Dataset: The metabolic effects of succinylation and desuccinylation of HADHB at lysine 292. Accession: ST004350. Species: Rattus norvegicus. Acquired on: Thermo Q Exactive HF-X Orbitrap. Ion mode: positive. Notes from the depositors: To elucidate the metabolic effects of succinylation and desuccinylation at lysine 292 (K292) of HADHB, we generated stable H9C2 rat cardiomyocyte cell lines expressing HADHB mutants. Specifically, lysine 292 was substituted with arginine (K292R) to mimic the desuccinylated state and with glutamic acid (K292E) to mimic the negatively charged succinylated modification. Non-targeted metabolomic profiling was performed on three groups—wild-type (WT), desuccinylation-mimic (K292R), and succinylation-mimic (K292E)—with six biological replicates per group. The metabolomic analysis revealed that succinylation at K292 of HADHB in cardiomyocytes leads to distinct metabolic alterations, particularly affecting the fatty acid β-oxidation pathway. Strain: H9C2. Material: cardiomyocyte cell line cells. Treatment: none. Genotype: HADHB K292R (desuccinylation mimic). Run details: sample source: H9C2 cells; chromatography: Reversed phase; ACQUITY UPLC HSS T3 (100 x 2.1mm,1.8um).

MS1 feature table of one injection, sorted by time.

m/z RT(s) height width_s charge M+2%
562.327 222 1.3e6 4 2 -
683.891 222 9.9e5 5 - -
172.133 223 7.6e6 14 1 -
809.230 223 3.9e6 6 - -
530.283 223 3.8e6 5 3 -
809.822 223 2.0e6 3 - -
153.055 223 7.6e5 8 - -
809.427 223 4.5e6 5 - -
708.577 223 1.0e6 7 - -
812.636 223 7.9e5 5 - -
137.530 223 7.8e5 45 - -
600.072 223 6.6e5 4 - -
812.227 224 1.9e6 5 - -
708.376 224 1.1e6 5 - -
590.314 224 1.1e6 8 - -
600.325 224 1.1e6 8 - -
692.339 224 1.0e6 5 - -
173.117 224 8.1e5 17 - -
811.828 224 8.0e5 5 - -
478.184 224 6.9e5 7 - -
284.972 224 5.4e5 25 - -
590.485 225 1.7e6 6 3 -
447.689 225 8.4e5 5 - -
98.014 225 7.3e5 67 - -
226.097 225 6.0e5 6 - -
629.350 226 2.8e6 5 2 -
812.426 226 1.5e6 5 - -
812.029 226 1.4e6 6 - -
153.993 226 8.8e5 169 - -
604.061 226 8.5e5 7 - -
342.249 226 8.4e5 6 - -
271.115 226 7.8e5 5 - -
172.170 226 5.5e5 18 - -
266.160 226 5.3e5 4 - -
590.654 226 1.2e6 8 - -
450.233 226 1.2e6 8 3 -
204.105 227 2.8e6 5 - -
604.308 227 1.0e6 5 - -
439.227 227 7.8e5 3 - -
255.158 227 6.5e5 13 - -
230.085 227 6.5e5 6 - -
168.123 227 5.9e5 9 - -
84.064 228 7.2e6 156 - -
136.076 228 1.8e6 8 - -
83.065 228 1.7e6 16 - -
83.067 228 1.0e6 14 - -
592.987 228 8.4e5 11 - -
254.993 228 8.3e5 6 - -
515.171 228 6.4e5 3 - -
266.129 228 6.3e5 3 - -
126.022 228 5.6e5 20 - -
630.340 229 1.1e6 7 - -
113.107 229 5.3e5 8 - -
102.128 229 5.2e5 8 - -
259.202 229 1.6e6 8 - -
593.157 229 8.4e5 41 - -
663.563 230 6.3e5 4 - -
575.287 231 2.5e6 6 1 -
470.110 231 1.4e6 11 - -
663.317 232 1.7e6 4 - -
881.380 232 1.1e6 7 - -
611.818 232 1.1e6 5 2 -
290.143 232 1.0e6 4 - -
621.698 232 6.9e5 7 - -
519.301 232 6.3e5 5 - -
165.983 232 5.0e5 9 - -
684.198 232 8.9e5 19 - -
90.075 232 6.0e5 8 - -
502.131 232 5.7e5 5 - -
386.275 233 6.1e5 3 - -
163.126 233 5.5e5 5 - -
330.009 233 5.5e5 5 - -
144.081 233 5.1e5 17 - -
111.081 234 3.4e6 32 - -
663.068 234 1.5e6 8 - -
83.086 234 6.6e5 14 - -
307.510 234 6.5e5 20 - -
447.346 234 5.4e5 11 - -
153.091 235 1.7e6 23 - -
273.169 235 1.4e6 8 - -
271.152 235 1.1e6 6 - -
549.966 235 6.0e5 7 - -
251.186 235 2.2e6 8 - -
128.108 235 1.3e6 8 - -
213.148 235 1.0e6 8 - -
755.850 235 8.0e5 6 - -
873.943 237 2.3e6 5 2 -
933.345 237 2.0e6 6 - -
188.128 237 9.3e5 17 - -
646.830 238 1.5e6 5 2 -
532.143 238 1.0e6 5 - -
85.065 238 6.9e5 10 - -
186.076 238 5.9e5 8 - -
508.004 238 5.6e5 9 - -
292.256 238 5.5e5 11 - -
721.384 238 1.4e6 6 - -
360.201 238 1.1e6 5 - -
131.086 238 9.8e5 5 - -
472.174 238 6.5e5 4 - -
80.948 238 5.0e5 13 - -
85.085 238 5.0e5 10 - -
355.063 239 6.0e6 8 1 -
703.572 239 7.0e5 23 - -
881.887 240 1.0e6 7 - -
630.359 241 3.0e6 7 2 -
733.186 241 1.8e6 7 - -
621.440 241 1.2e6 8 - -
271.115 241 1.1e6 5 - -
266.160 241 8.3e5 4 - -
133.102 241 6.7e5 11 - -
131.070 241 6.6e5 5 - -
135.044 241 6.0e5 8 - -
209.117 241 5.3e5 5 - -
315.108 241 4.5e6 5 1 -
732.788 241 3.8e6 7 - -
732.591 241 3.8e6 6 - -
732.985 241 3.3e6 5 - -
508.300 241 1.6e6 6 - -
915.723 241 9.4e5 3 - -
193.123 241 7.1e5 19 - -
380.218 241 6.8e5 3 - -
293.185 241 6.5e5 5 - -
299.149 242 5.3e6 6 1 -
239.090 242 1.5e6 9 - -
915.484 242 9.8e5 6 - -
211.133 242 9.4e5 30 - -
129.055 242 9.0e5 13 - -
234.134 242 8.0e5 8 - -
135.081 243 4.0e6 8 - -
321.131 243 2.2e6 6 - -
732.387 243 2.0e6 7 - -
881.380 243 1.4e6 5 - -
165.076 243 1.3e6 5 - -
114.074 243 9.0e5 5 - -
882.892 244 7.4e6 5 2 -
120.026 244 7.2e5 27 - -
229.228 244 1.2e6 7 - -
202.970 244 9.2e5 43 - -
83.055 244 8.4e5 7 - -
793.590 246 2.1e6 11 - -
208.992 246 1.8e6 7 - -
201.006 246 1.4e6 6 - -
287.114 246 1.3e6 4 - -
599.031 246 1.1e6 4 2 -
75.058 246 8.4e5 109 - -
149.096 246 6.3e5 8 - -
302.988 247 5.8e6 6 - -
234.999 247 4.9e6 7 - -
177.012 247 1.6e6 6 - -
599.284 247 1.5e6 6 - -
611.183 247 1.4e6 5 - -
209.993 247 1.1e6 4 - -
236.006 247 9.8e5 4 - -
880.552 247 8.6e5 4 - -
149.045 247 4.2e6 5 - -
548.544 247 4.1e6 6 - -
880.947 247 3.6e6 7 1 -
548.296 247 2.3e6 8 2 -
167.055 247 1.9e6 6 - -
934.280 247 1.5e6 8 - -
255.159 247 1.3e6 22 - -
154.042 247 1.0e6 5 - -
271.153 247 1.0e6 9 - -
210.010 247 8.5e5 10 - -
190.071 248 8.9e6 5 - -
242.058 248 1.9e6 4 - -
191.055 248 1.5e6 5 - -
137.096 248 1.4e6 20 - -
192.051 248 1.3e6 5 - -
197.118 249 3.7e6 6 - -
835.201 249 3.6e6 7 - -
835.993 249 1.1e6 11 - -
326.216 249 9.3e5 3 - -
132.066 249 6.0e5 10 - -
262.237 250 1.6e6 5 - -
179.107 250 1.1e6 16 - -
181.163 250 7.7e5 10 - -
153.041 250 6.5e5 8 - -
163.075 250 5.9e5 5 - -
714.639 250 2.0e6 8 - -
178.103 250 1.5e6 5 - -
171.101 250 1.5e6 8 - -
329.158 250 1.3e6 12 - -
123.050 250 7.0e5 7 - -
97.040 250 5.7e5 5 - -
266.048 251 2.1e6 7 - -
313.162 251 1.7e6 9 - -
391.285 251 6.2e5 5 - -
157.122 251 5.6e5 16 - -
264.048 252 3.3e6 6 - -
488.153 252 2.4e6 4 - -
110.065 252 2.4e6 6 - -
363.228 252 2.3e6 6 - -
248.076 252 2.3e6 7 - -
234.207 252 1.6e6 5 - -
140.069 252 1.3e6 22 - -
239.164 252 6.6e5 4 - -
193.123 252 6.4e5 14 - -
889.898 253 2.5e6 4 2 -
991.485 253 1.2e6 6 - -
